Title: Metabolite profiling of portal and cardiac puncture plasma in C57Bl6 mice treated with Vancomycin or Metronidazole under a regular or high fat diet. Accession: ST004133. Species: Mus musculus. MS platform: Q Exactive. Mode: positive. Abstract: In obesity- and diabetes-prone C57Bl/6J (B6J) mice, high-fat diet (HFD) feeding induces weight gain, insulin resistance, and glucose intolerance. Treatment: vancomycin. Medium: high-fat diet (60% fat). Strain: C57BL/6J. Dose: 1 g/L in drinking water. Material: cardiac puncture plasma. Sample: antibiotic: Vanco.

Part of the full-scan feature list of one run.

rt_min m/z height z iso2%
1.89 141.054 1.7e6 - -
1.89 113.059 1.4e6 - -
1.89 325.116 9.8e5 1 -
1.89 244.153 8.7e5 - -
1.89 224.090 6.9e5 - -
1.89 220.059 6.2e5 - -
1.89 165.090 5.3e5 - -
1.89 354.334 5.2e5 - -
1.89 333.297 5.0e5 - -
1.89 181.085 5.0e5 - -
1.89 492.210 3.4e5 - -
1.89 235.131 3.2e5 - -
1.89 123.043 3.2e5 - -
1.89 71.794 2.6e5 - -
1.89 415.266 2.2e5 - -
1.89 93.069 1.9e5 - -
1.90 249.204 1.1e6 1 -
1.90 358.145 8.0e5 - -
1.90 137.095 7.6e5 - -
1.90 219.121 6.0e5 - -
1.90 71.085 4.7e5 - -
1.90 121.064 4.6e5 - -
1.90 237.110 4.1e5 - -
1.90 595.250 3.5e5 1 -
1.90 295.012 3.3e5 - -
1.90 440.309 3.0e5 - -
1.90 115.038 1.8e5 - -
1.90 640.647 1.7e5 - -
1.90 158.153 2.5e6 1 -
1.90 285.167 1.9e6 1 35
1.90 361.173 1.3e6 1 -
1.90 256.116 1.2e6 - -
1.90 319.282 9.4e5 1 -
1.90 267.118 8.5e5 - -
1.90 100.075 6.9e5 - -
1.90 149.059 6.6e5 - -
1.90 261.204 5.9e5 - -
1.90 258.205 5.4e5 - -
1.90 260.148 5.2e5 - -
1.90 359.203 4.8e5 - -
